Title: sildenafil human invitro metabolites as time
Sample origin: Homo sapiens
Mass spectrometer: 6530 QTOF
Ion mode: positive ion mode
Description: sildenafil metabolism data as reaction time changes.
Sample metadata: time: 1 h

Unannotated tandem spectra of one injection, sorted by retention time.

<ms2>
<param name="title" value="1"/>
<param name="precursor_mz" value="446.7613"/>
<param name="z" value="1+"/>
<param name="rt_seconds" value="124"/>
<x>174.8952 176.8942 212.8510 214.8509 234.8294</x>
<I>13 4 100 22 8</I>
</ms2>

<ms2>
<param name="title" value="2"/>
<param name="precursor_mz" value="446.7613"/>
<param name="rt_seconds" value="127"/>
<x>174.8971 212.8508 214.8500</x>
<I>10 100 23</I>
</ms2>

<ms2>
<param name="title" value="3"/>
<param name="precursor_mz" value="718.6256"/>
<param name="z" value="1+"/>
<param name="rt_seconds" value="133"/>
<x>174.8940 212.8504 214.8494 330.7739 332.7729 348.7797 368.7244 370.7250 448.6927 450.6949</x>
<I>4 100 18 61 11 6 6 4 10 4</I>
</ms2>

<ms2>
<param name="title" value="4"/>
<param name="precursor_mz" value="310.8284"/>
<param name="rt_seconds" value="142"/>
<x>118.9194 119.0788 122.0712 136.9290 196.1168 201.0164 212.9089 226.0379 237.9751 248.7244 262.8168 276.9294 297.2724 300.0463</x>
<I>100 7 7 73 5 32 21 21 4 4 4 4 10 5</I>
</ms2>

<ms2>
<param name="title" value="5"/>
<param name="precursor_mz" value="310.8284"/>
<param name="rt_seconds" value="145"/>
<x>112.0815 112.1192 118.9150 119.0416 130.0787 130.1294 132.1293 132.9349 136.9283 152.9008 176.0777 196.0779 202.9068 209.0235 214.8647 214.9218 222.0946 247.2567 268.0095 288.3574 304.3477</x>
<I>31 4 100 4 34 7 4 32 42 35 4 13 33 15 8 4 6 4 4 4 4</I>
</ms2>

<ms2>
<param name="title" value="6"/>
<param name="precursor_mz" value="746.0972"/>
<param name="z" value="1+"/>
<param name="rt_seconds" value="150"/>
<x>108.0445 136.0616 137.0619 150.0550 176.9962 179.0882 204.0625 222.0721 258.0510 276.0643 302.0412 303.0442 312.0504 320.0533 321.0516 330.0533 400.0203 410.0193 428.0346 594.0125</x>
<I>20 38 3 31 5 4 9 5 6 11 100 20 8 42 8 3 10 7 3 4</I>
</ms2>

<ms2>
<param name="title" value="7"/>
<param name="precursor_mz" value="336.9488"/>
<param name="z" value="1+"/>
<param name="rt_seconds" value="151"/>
<x>109.0280 118.9183 120.0772 122.9184 127.0433 129.1319 136.9279 146.0822 149.0006 152.9068 200.9124 200.9523 201.1284 202.9020 204.0285 204.0647 204.9072 209.1006 216.9278 220.9215 262.8734 281.8107</x>
<I>100 41 24 24 30 10 80 72 23 29 19 18 28 30 25 36 21 28 11 11 30 9</I>
</ms2>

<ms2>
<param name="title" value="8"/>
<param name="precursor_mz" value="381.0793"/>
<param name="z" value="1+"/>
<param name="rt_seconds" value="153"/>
<x>100.0338 100.0599 112.1090 123.0491 125.0722 129.0588 134.0658 136.0578 136.9303 162.8920 167.0732 175.9032 180.9645 184.8748 200.9181 202.9030 204.9496 220.9218 222.9171 234.1142 282.8806 282.9436</x>
<I>38 15 100 18 19 28 15 18 28 11 63 23 24 33 11 11 9 39 11 29 13 11</I>
</ms2>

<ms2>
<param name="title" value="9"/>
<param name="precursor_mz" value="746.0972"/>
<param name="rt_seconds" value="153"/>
<x>108.0446 136.0605 150.0539 151.0578 176.9900 178.0865 204.0651 276.0603 302.0414 303.0465 312.0466 320.0493 321.0611 382.0054 400.0206 410.0230 428.0310 575.9993 636.0594</x>
<I>19 34 34 8 4 7 7 5 100 13 5 34 4 3 13 7 3 4 4</I>
</ms2>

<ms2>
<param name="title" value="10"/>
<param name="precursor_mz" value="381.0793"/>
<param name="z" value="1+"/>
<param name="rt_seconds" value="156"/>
<x>108.0478 110.0676 112.1110 113.1171 118.9204 120.0734 129.0987 130.9736 136.0601 140.9477 146.0071 151.9477 158.0931 159.8488 172.0712 183.9156 186.0735 202.9058 208.9715 220.9234 235.0029 241.0770</x>
<I>42 8 100 39 15 18 80 16 68 10 14 27 15 10 18 14 23 57 10 25 12 8</I>
</ms2>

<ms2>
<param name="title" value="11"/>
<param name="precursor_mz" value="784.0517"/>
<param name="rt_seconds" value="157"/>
<x>150.0528 178.0836 179.0887 204.0624 222.0789 223.0721 250.0951 302.0383 312.0515 312.9245 330.0587 330.9342 339.9987 341.9971 350.0016 352.0013 357.0219 368.0114 437.9720 465.9958 466.9884 527.9601</x>
<I>23 30 21 21 33 19 25 30 32 21 31 100 63 31 45 15 24 44 19 29 15 18</I>
</ms2>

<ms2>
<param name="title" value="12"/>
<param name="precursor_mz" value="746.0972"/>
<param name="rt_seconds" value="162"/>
<x>108.0426 136.0612 150.0545 151.0604 176.9932 178.0836 204.0623 258.0544 276.0637 302.0416 303.0473 312.0465 320.0537 321.0608 400.0173 410.0242</x>
<I>10 37 33 4 6 7 8 5 9 100 12 4 21 3 9 5</I>
</ms2>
